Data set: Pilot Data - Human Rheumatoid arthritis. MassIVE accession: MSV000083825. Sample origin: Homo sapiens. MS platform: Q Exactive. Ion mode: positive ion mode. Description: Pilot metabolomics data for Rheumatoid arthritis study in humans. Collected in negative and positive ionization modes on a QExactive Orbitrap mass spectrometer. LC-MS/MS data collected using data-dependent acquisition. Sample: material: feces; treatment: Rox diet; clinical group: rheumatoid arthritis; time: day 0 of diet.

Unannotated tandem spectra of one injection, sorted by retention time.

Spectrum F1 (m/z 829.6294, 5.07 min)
    302.3053 1000
    284.2953 585
    60.0448 260
    254.2836 61
    266.2843 54
    566.2787 52
    83.0859 46

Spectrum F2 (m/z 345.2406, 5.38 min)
    345.2393 1000
    60.0448 110
    95.0856 109
    283.1721 69
    121.0616 51
    73.8806 50
    71.0499 46

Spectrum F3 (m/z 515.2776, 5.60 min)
    415.2144 1000
    203.0209 417
    433.2239 162
    413.1992 157
    469.2458 134
    189.0056 120
    341.1778 114
    339.1622 79
    431.2074 77
    399.1847 75
    185.0103 74
    416.8112 70
    174.9904 67
    244.8453 57
    163.0903 54
    224.2030 51

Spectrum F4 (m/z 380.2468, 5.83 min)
    339.2205 1000
    357.2316 633
    321.2104 419
    189.0057 224
    339.1829 175
    203.0213 136
    185.0104 123
    174.9897 117
    199.0266 78
    375.2418 71
    337.1685 57
    213.0424 52
    131.0003 47
    170.9957 40

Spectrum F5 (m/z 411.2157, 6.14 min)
    115.9641 1000
    133.9746 360
    329.1613 155
    161.0112 138
    157.0163 125
    175.0266 123
    195.0681 123
    140.0006 120
    209.0841 119
    145.0159 117
    347.1696 91
    181.0528 88
    131.0001 84
    171.0310 71
    116.9720 71
    365.1830 65
    159.0318 64
    153.0207 64
    194.9266 63
    154.0160 60
    176.9164 58
    167.0365 56

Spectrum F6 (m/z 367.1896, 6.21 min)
    303.1470 1000
    321.1568 785
    174.9901 679
    173.0109 605
    189.0058 573
    116.9720 436
    177.0056 436
    339.1679 294
    158.9954 244
    116.9846 236
    203.0212 209
    131.0004 205
    191.0216 199
    187.0267 197
    145.0155 172
    181.0517 155
    285.1358 148
    170.9952 141
    185.0108 135
    143.0000 116
    157.0161 115
    167.0368 96

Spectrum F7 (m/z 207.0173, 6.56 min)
    115.9641 1000
    133.9746 440
    184.0015 204
    165.9909 89
    156.9909 55
    116.9718 44

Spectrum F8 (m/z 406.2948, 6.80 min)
    406.2925 1000
    136.0393 761
    154.0499 162
    57.0704 96
    71.0857 90
    110.0599 87
    108.0442 80
    95.0855 77
    83.0856 76
    388.2821 56
    69.0699 45
    109.1008 45
    97.1010 41
    85.1011 36
    81.0700 32
    153.0417 32

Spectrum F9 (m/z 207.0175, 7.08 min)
    115.9642 1000
    133.9747 454
    184.0017 205
    165.9910 93
    156.9907 56
    116.9719 49

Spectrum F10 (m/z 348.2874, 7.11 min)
    348.2887 1000
    176.0343 77
    210.0300 75
    277.0120 67
    78.9194 64

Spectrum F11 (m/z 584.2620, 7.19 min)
    299.1393 1000
    286.1314 401
    227.1181 103
    271.1080 59
    584.2634 49
    269.1049 48
    211.0867 48

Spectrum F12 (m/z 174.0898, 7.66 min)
    174.0903 1000
    133.0635 267
    92.0369 144
    145.0992 54
    129.8998 50

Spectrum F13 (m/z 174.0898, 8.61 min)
    174.0901 1000
    133.0634 359
    92.0369 200
    147.0787 69

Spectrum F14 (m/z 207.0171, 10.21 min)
    115.9641 1000
    133.9746 416
    184.0016 184
    165.9910 84
    156.9907 56
    116.9718 45
    165.1135 42
